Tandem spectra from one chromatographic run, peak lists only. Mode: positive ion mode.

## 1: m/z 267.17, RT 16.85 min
intense (> 33 %):
249.0288 210.9935 132.9591 118.9536
moderate (8–33 %):
235.0201 225.1865 220.9554 210.0213 160.9062 154.8709

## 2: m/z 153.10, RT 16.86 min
intense (> 33 %):
120.8696
moderate (8–33 %):
139.0176 134.9155 111.0482
faint (≤ 8 %):
135.8215 109.0302 94.9763

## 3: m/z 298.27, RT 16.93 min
intense (> 33 %):
279.9917 251.9377
moderate (8–33 %):
281.1742 267.2616
faint (≤ 8 %):
263.2505 256.0024 245.1269 239.0016 234.1182 199.0723

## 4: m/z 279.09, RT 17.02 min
intense (> 33 %):
204.8418 200.8998 148.8523
moderate (8–33 %):
260.9814 246.9366
faint (≤ 8 %):
243.0792 232.9545 223.1032 218.9247

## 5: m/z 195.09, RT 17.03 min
intense (> 33 %):
177.0020 162.8361 137.8992
moderate (8–33 %):
166.8822 152.9308 149.0337 134.9703 132.9242 120.9330 88.9734

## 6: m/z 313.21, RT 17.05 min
intense (> 33 %):
295.0219 281.0886 277.2350
moderate (8–33 %):
313.2111 267.1271 253.0867 244.0630 224.9514 198.8694 187.0615

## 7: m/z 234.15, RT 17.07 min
intense (> 33 %):
217.0366
moderate (8–33 %):
216.1255 206.1217 188.1029 175.0061 159.9573 147.9351
faint (≤ 8 %):
201.9195 188.9733 146.0581

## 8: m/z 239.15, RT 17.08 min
intense (> 33 %):
220.9705 206.9716 195.0349 181.9389 133.0635
moderate (8–33 %):
197.1561 193.0795 183.1136 181.0547 136.9950

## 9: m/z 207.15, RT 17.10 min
intense (> 33 %):
189.0813 151.0344 132.9095 88.9146
moderate (8–33 %):
179.0369 174.8930 165.0213 161.0606 144.9586 129.0666

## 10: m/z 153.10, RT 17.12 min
intense (> 33 %):
134.9646 125.0524 84.1023
moderate (8–33 %):
138.8523 95.0712
faint (≤ 8 %):
112.0000 82.9167 68.9592

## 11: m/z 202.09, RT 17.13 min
intense (> 33 %):
169.8414 145.8999
moderate (8–33 %):
184.9704 183.9922 173.9517 142.0592 139.8858 101.8825
faint (≤ 8 %):
142.9277 123.9590

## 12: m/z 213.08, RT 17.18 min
intense (> 33 %):
195.0518 184.9554
moderate (8–33 %):
196.0832 181.0285 177.0415 171.0774 156.9798 141.0282 87.9292 71.9423

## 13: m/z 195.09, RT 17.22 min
intense (> 33 %):
177.0191 162.8642 137.9329
moderate (8–33 %):
149.1326 135.0700 132.9645 88.9960
faint (≤ 8 %):
166.8611 162.1913 159.1191

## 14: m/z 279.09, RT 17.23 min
intense (> 33 %):
200.9162 148.9439
moderate (8–33 %):
261.0073 246.8580
faint (≤ 8 %):
233.0510 223.0352 219.0793 205.2005 185.8589

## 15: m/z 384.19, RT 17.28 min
intense (> 33 %):
272.0537 240.9326
moderate (8–33 %):
367.0191 366.1890 362.2086 355.1094 352.0488 338.1955 227.1262 176.9720

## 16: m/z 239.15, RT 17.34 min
intense (> 33 %):
221.0246 206.9639 197.0806 182.0439
moderate (8–33 %):
195.1456 183.0709 181.0251 178.9754 124.8913 90.9090

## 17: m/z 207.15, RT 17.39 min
intense (> 33 %):
189.0455 150.9177 133.0482
moderate (8–33 %):
174.8189 164.9427 161.0554 144.9899 129.0385 88.9630 71.9057

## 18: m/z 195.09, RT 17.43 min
intense (> 33 %):
177.0193 137.9150
moderate (8–33 %):
148.8967 134.9535
faint (≤ 8 %):
167.0256 152.9545 139.0492 133.0041 131.1283 122.0460

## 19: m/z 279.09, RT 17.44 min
intense (> 33 %):
204.7987 200.8982
moderate (8–33 %):
246.9375 148.8963
faint (≤ 8 %):
260.9108 233.0916 229.0295 221.0793 185.9365

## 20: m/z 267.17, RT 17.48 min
intense (> 33 %):
249.0046 234.8246
moderate (8–33 %):
225.2267 221.0509 211.1130 209.1533 207.1606 190.9835 182.9395 98.9227

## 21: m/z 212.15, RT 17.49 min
intense (> 33 %):
195.0732 194.0671 169.9013
moderate (8–33 %):
184.2055 179.8361 167.0086 163.0255 135.0932
faint (≤ 8 %):
184.9992 71.9200

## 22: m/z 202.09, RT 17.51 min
intense (> 33 %):
169.9846 145.8883
moderate (8–33 %):
184.9324 183.9495 173.9950 101.9217
faint (≤ 8 %):
156.8301 125.9583 108.9568 100.0906

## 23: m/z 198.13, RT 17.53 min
intense (> 33 %):
180.8358 180.0473 165.9672 125.0145
moderate (8–33 %):
185.1192 154.9442 149.8476 141.9842 138.9794 114.0032

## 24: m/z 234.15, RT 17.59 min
intense (> 33 %):
216.9501 191.9838 188.1318 171.0312 148.1296
moderate (8–33 %):
206.0812 201.9508 175.1277 145.9992 104.9197

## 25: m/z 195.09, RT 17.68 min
intense (> 33 %):
176.9009 162.8985 138.0640
moderate (8–33 %):
167.0478 153.0002 132.8731 120.9876 88.9280
faint (≤ 8 %):
144.9971 125.0531

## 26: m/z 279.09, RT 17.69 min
intense (> 33 %):
246.9726 204.7634 200.9574 148.8589
moderate (8–33 %):
261.0958
faint (≤ 8 %):
243.0172 237.1725 232.9797 222.9158

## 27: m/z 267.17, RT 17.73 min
intense (> 33 %):
249.0490 234.9636 225.1928 220.9563 210.9870
moderate (8–33 %):
237.0717 231.2411 213.0641 207.0775 189.9401

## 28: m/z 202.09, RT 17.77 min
intense (> 33 %):
185.0064 183.9651 169.9896 145.8723
moderate (8–33 %):
174.0788 168.8382 141.9905 124.0965
faint (≤ 8 %):
160.1270 140.0437

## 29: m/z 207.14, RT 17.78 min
intense (> 33 %):
189.0302 174.8909 150.9103 132.9469
moderate (8–33 %):
179.0448 164.9935 144.9283 131.0673 88.8872 71.9591

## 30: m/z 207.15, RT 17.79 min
intense (> 33 %):
189.0953 174.8774 150.9366 144.8224 133.0042
moderate (8–33 %):
178.8783 177.0298 164.8213 128.9506 71.9745

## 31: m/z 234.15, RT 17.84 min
intense (> 33 %):
216.9296 187.9104
moderate (8–33 %):
216.1494 205.9682 202.0147 185.9793 174.9861 160.1904 158.8325 147.9383

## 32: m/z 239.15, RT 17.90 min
intense (> 33 %):
221.0389 206.9619 195.0072 193.0047 181.9529
moderate (8–33 %):
224.0270 192.0019 175.1811 132.9760 71.9108

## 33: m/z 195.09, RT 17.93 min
intense (> 33 %):
176.9749 162.8006 137.9600
moderate (8–33 %):
167.0651 152.9935 149.0100 133.0757 88.8771
faint (≤ 8 %):
178.0923 109.9962

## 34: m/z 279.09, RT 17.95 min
intense (> 33 %):
246.8562 204.8061 200.9707 148.8707
moderate (8–33 %):
261.0481 233.0974
faint (≤ 8 %):
250.7798 222.9502 173.0263 132.9378

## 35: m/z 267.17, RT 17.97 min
intense (> 33 %):
248.8969 234.9102 231.0499 225.0662 210.9345
moderate (8–33 %):
221.1355 207.0443 183.0026 155.0025 132.9033

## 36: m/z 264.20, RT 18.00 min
intense (> 33 %):
246.2014 231.8064
moderate (8–33 %):
246.9753 236.1048 222.0589 220.0373 218.9882
faint (≤ 8 %):
249.8165 200.1634 190.9324

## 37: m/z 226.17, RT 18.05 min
intense (> 33 %):
208.1375 184.0424 169.9984
moderate (8–33 %):
211.1154 208.9623 197.9311 193.9249 181.0853 179.9213 141.8860

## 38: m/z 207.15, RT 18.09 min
intense (> 33 %):
189.0244 174.8913 150.9535 145.0319 133.0079
moderate (8–33 %):
178.9593 164.9482 160.9779 128.9019 88.9604

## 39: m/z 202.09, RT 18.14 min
intense (> 33 %):
170.0026 145.8951
moderate (8–33 %):
185.0894 184.0663 173.9976 173.1039 167.9928 166.1102 155.9211
faint (≤ 8 %):
185.9936

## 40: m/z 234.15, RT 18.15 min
intense (> 33 %):
216.9764
moderate (8–33 %):
215.9262 187.9383 148.1017 146.0271
faint (≤ 8 %):
206.1967 192.1512 176.1042 174.1736 159.9439

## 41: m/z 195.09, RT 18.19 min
intense (> 33 %):
176.9343 162.8393 137.9527
moderate (8–33 %):
133.0282 88.9391
faint (≤ 8 %):
167.0044 152.9004 150.9373 148.8639 120.9940

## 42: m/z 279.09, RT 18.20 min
intense (> 33 %):
204.7754 200.9420 148.8710
moderate (8–33 %):
246.9079 233.1179
faint (≤ 8 %):
261.1207 222.9919 219.0924 173.0236 132.8973

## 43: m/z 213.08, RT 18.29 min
intense (> 33 %):
194.9344 184.9756 180.9914
moderate (8–33 %):
171.1281 166.9640 157.0524 152.9900 134.9142 110.9190 78.0627

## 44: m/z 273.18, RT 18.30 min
intense (> 33 %):
255.0614 204.9210
moderate (8–33 %):
255.9615 241.0077 227.0942 214.8293 188.8767 187.0977
faint (≤ 8 %):
199.9000 199.0193

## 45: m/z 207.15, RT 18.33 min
intense (> 33 %):
189.0666 174.8024 150.9782 144.9413 133.0063
moderate (8–33 %):
179.1644 165.0694 119.0815 88.8786
faint (≤ 8 %):
161.0654

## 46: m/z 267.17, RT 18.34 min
intense (> 33 %):
249.0285 234.9517 225.1287 210.9790
moderate (8–33 %):
238.9752 220.8586 190.1599 189.0736 154.8940 133.1169

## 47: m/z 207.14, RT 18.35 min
intense (> 33 %):
174.8504 151.0392 133.0069
moderate (8–33 %):
189.0293 178.9527 165.0418 145.0080 129.0168 88.9538 72.0262

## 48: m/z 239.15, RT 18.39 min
intense (> 33 %):
221.0112 207.0422 195.0335 182.0046
moderate (8–33 %):
207.9524 203.0990 196.9227 192.9675 181.0002 170.9163

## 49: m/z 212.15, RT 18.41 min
intense (> 33 %):
193.9458 180.0048 169.9055
moderate (8–33 %):
194.9494 184.0800 175.9770 162.9574 126.0386
faint (≤ 8 %):
134.0048 119.9064

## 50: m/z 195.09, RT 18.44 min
intense (> 33 %):
162.8251 138.0056
moderate (8–33 %):
176.9102 133.0741
faint (≤ 8 %):
166.9694 152.9094 135.0359 122.9537 109.9572 88.8765

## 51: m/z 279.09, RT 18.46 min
intense (> 33 %):
204.8550 200.8894 148.8767
moderate (8–33 %):
261.0339 246.9654
faint (≤ 8 %):
242.9956 232.9454 222.9107 219.1727 172.9385

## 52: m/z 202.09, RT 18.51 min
intense (> 33 %):
184.8483 169.9627 145.8947
moderate (8–33 %):
184.0218 174.1547 123.9270
faint (≤ 8 %):
167.0901 143.0713 140.8983 102.0297

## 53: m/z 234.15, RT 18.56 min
intense (> 33 %):
216.9467
moderate (8–33 %):
215.9673 188.0066
faint (≤ 8 %):
218.0246 205.9567 191.9327 177.9591 175.0219 147.9029 146.0771

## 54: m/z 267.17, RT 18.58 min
intense (> 33 %):
249.0303 234.7294 210.9037
moderate (8–33 %):
239.0683 237.0017 225.1110 221.1012 208.9445 190.0787 154.9448

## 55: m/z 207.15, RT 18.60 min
intense (> 33 %):
188.9445 150.9059 144.9626 132.9901
moderate (8–33 %):
164.8769 163.0263 161.0260 130.9748 128.9491 72.0282

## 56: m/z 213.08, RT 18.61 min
intense (> 33 %):
195.1453 185.0433
moderate (8–33 %):
180.9029 177.0688 170.9287 141.0227 97.0170 82.9188 78.0643 72.0319

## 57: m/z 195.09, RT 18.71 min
intense (> 33 %):
176.9290 137.9326
moderate (8–33 %):
167.0027 150.9240 149.0132 134.9185 133.0402 89.0423
faint (≤ 8 %):
106.9266 80.9121

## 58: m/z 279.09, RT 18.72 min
intense (> 33 %):
246.8362 204.7837 200.9094 148.8206
faint (≤ 8 %):
261.2308 250.9221 232.9491 223.0416 203.9192

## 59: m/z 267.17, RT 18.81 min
intense (> 33 %):
249.0124 234.8413 211.0349
moderate (8–33 %):
231.0919 225.0364 221.0575 208.9401 193.0305 163.0095 154.8526

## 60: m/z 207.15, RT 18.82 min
intense (> 33 %):
188.9396 174.8878 150.8746 145.0759 132.9933
moderate (8–33 %):
164.9991 161.0287 133.9991 88.9505 71.8779

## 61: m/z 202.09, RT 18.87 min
intense (> 33 %):
169.8828 145.9516
moderate (8–33 %):
185.0865 184.1536 173.9544 166.8706
faint (≤ 8 %):
159.8705 155.8804 141.9378 123.9373

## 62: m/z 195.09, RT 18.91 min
intense (> 33 %):
176.8827 137.9261
moderate (8–33 %):
148.9088 134.9765 132.9792 130.8406 88.8615
faint (≤ 8 %):
166.9508 152.9830 139.1226

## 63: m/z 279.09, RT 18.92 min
intense (> 33 %):
246.9459 204.7940 200.8784 148.9148
moderate (8–33 %):
222.9451
faint (≤ 8 %):
261.1298 233.0595

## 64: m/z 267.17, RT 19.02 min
intense (> 33 %):
249.0980 234.9837 220.9783 210.9538
moderate (8–33 %):
236.9769 207.0775 196.9991 189.9250 171.0298 154.9097

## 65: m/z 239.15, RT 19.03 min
intense (> 33 %):
220.9426 206.9549 196.9807 194.9735 193.0173 182.1066
moderate (8–33 %):
221.9431 183.1203 179.0546 133.0541

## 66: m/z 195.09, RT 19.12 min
intense (> 33 %):
177.0829 137.9101
moderate (8–33 %):
165.0461 152.9851 152.0130 149.0661 133.0127 130.8865 96.9356 88.9489

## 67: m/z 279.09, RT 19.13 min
intense (> 33 %):
204.7981 200.8861 148.8746
moderate (8–33 %):
261.1237 246.9411
faint (≤ 8 %):
232.9314 222.9331

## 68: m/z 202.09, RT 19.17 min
intense (> 33 %):
184.9355 183.9083 170.0503 145.8507
moderate (8–33 %):
174.1880
faint (≤ 8 %):
165.8628 142.9025 142.0460 101.9555 83.9167

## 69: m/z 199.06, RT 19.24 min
intense (> 33 %):
180.9472 166.8494 154.8726 125.8949 124.9308 84.8935
moderate (8–33 %):
170.8679 162.9419 135.0122 71.9841

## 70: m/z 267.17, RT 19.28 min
intense (> 33 %):
249.0332 234.9332 221.0637 210.8776 207.0307
moderate (8–33 %):
236.9109 195.1239 189.8344 181.9386 155.1219

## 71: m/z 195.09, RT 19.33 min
intense (> 33 %):
177.0217 137.8753
moderate (8–33 %):
151.0149 120.8789 89.0272
faint (≤ 8 %):
167.0749 149.0210 139.0344 135.9491 133.0406

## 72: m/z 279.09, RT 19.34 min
intense (> 33 %):
246.9680 200.9063 148.8873
moderate (8–33 %):
232.9672
faint (≤ 8 %):
260.9916 236.9448 223.0558 220.7822 219.0442

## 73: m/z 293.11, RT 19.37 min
intense (> 33 %):
275.0856 260.7882 246.9723 245.0418 230.7731 201.0185
moderate (8–33 %):
234.0766 210.8830 166.9535 160.1019

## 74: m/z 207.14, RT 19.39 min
intense (> 33 %):
189.0967 150.9685 132.9583 88.9959
moderate (8–33 %):
165.0919 160.9966 144.9516 130.9619 129.0543 71.9380

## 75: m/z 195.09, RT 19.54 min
intense (> 33 %):
177.0541 137.8686
moderate (8–33 %):
139.0766 137.1130 135.9065 133.0274 89.0434
faint (≤ 8 %):
178.0452 167.0074 124.9298

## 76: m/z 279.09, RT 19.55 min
intense (> 33 %):
246.9029 204.7593 200.9135 148.8483
faint (≤ 8 %):
261.1586 233.0160 223.0000

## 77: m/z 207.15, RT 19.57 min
intense (> 33 %):
188.9166 174.8501 151.0338 144.9684 132.8837 88.9156
moderate (8–33 %):
165.0294 147.0149 128.9509 71.8976

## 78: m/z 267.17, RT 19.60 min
intense (> 33 %):
248.9773 234.9911
moderate (8–33 %):
230.9642 210.9970 192.9404 182.0767 154.9635 150.9921 132.9967 99.0010

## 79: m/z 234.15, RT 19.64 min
intense (> 33 %):
216.9836
moderate (8–33 %):
216.0291 188.0606
faint (≤ 8 %):
206.0255 202.0238 192.1667 174.9518 147.9309 146.0015 118.9807

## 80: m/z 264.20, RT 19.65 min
intense (> 33 %):
245.9950 231.9367
moderate (8–33 %):
249.8187 246.9962 222.1255 219.1283 218.0379 208.1578 190.9692
faint (≤ 8 %):
132.9247

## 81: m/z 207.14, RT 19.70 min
intense (> 33 %):
189.0110 174.8523 150.9115 145.0043 132.9715 88.8798
moderate (8–33 %):
178.9695 177.1278 165.0670 161.0223

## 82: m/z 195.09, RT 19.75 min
intense (> 33 %):
162.8690 137.9118
moderate (8–33 %):
177.0482
faint (≤ 8 %):
167.1758 159.1398 153.0579 148.9622 133.0191 121.0537 88.9577

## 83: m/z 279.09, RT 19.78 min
intense (> 33 %):
204.7613 200.9242 148.8794
moderate (8–33 %):
260.8798 247.0066 232.8999
faint (≤ 8 %):
222.9053 210.9184

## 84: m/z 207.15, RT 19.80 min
intense (> 33 %):
188.9078 174.8367 151.0221 145.0089 132.8949 88.8935
moderate (8–33 %):
165.0364 160.9480 129.0104 71.9251

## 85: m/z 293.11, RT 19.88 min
intense (> 33 %):
275.0562 261.1568 230.8225 200.9830 90.9405
moderate (8–33 %):
260.2003 249.1163 160.9278 160.0832 148.9867

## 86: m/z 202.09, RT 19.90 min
intense (> 33 %):
169.9784 145.8707
moderate (8–33 %):
184.9946 184.0480 173.9878 160.1143 156.9557 155.9207 143.0168
faint (≤ 8 %):
90.0046

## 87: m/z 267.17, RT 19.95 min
intense (> 33 %):
249.0314 234.8893 225.1016 211.0341 209.0262 98.8717
moderate (8–33 %):
239.1166 220.8882 203.0680 154.8307

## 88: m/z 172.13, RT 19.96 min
intense (> 33 %):
155.0879 153.8660 126.9577 88.9486
moderate (8–33 %):
127.9855 125.9244 112.9729 102.0673 89.9685 72.9645

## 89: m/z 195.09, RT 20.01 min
intense (> 33 %):
176.8648 137.9364
moderate (8–33 %):
166.8164 153.0073 151.0045 149.0322 135.0962 132.9055 88.8687
faint (≤ 8 %):
99.0984

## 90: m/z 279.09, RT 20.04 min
intense (> 33 %):
247.0375 204.7625 200.9510 148.9079
moderate (8–33 %):
261.0799 232.8791
faint (≤ 8 %):
234.8662 222.9970 220.8811 210.8941

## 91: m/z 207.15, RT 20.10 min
intense (> 33 %):
188.9408 174.8163 150.9691 145.0327 132.9566 88.8967
moderate (8–33 %):
164.9720 163.0214 128.9848 71.9253

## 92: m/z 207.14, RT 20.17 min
intense (> 33 %):
189.0380 174.9404 150.9706 132.9998 88.9734
moderate (8–33 %):
161.0600 146.9777 144.9560 137.1493 128.9624

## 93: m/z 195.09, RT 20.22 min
intense (> 33 %):
176.9035 137.8939
moderate (8–33 %):
159.1762 153.0787 149.0315 137.0611 132.9941 126.9277 96.8772 88.9188

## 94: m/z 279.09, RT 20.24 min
intense (> 33 %):
247.0131 204.7767 200.9276 148.8730
moderate (8–33 %):
261.1092
faint (≤ 8 %):
249.0174 232.8865 222.9993 219.0587 165.0325

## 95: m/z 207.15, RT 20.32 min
intense (> 33 %):
188.9353 174.9340 150.9361 133.0293
moderate (8–33 %):
164.9008 145.0945 90.9093 88.9696 72.0406
faint (≤ 8 %):
128.9550

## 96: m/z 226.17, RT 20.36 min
intense (> 33 %):
209.0702 208.0633 193.9184 183.9302 180.0432 169.8577
moderate (8–33 %):
211.1306 198.1365 163.1043 142.1485

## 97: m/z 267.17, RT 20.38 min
intense (> 33 %):
248.9703 234.9756 220.9835 210.9254
moderate (8–33 %):
230.9304 217.1320 209.1164 193.1268 189.8859 98.9338

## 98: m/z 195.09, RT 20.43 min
intense (> 33 %):
162.8565 137.9880
moderate (8–33 %):
177.0762 132.8916
faint (≤ 8 %):
179.9543 167.0349 153.0030 151.0781 148.8236 130.8438

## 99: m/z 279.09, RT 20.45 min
intense (> 33 %):
246.9423 204.8171 200.9056 148.8806
moderate (8–33 %):
233.1256
faint (≤ 8 %):
261.1134 251.1318 223.0350 210.7840 167.0120

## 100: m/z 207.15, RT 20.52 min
intense (> 33 %):
174.8005 150.9384 145.0152 132.9359 88.9942
moderate (8–33 %):
189.0576 164.8065 146.9972 129.0892 71.9417

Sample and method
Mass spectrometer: LTQ Orbitrap XL
Preparation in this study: LC-HRMS/MS on LTQ Orbitrap XL, positive electrospray ionization mode.
Study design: Non-target screening of polar organic contaminants in Swiss wastewater effluent using high resolution MS/MS.
Sample: method: positive mode, LTQ Orbitrap XL; material: wastewater effluent
Project: Characterising Swiss Wastewater with HR-MS/MS 2014
Tags: Wastewater effluent
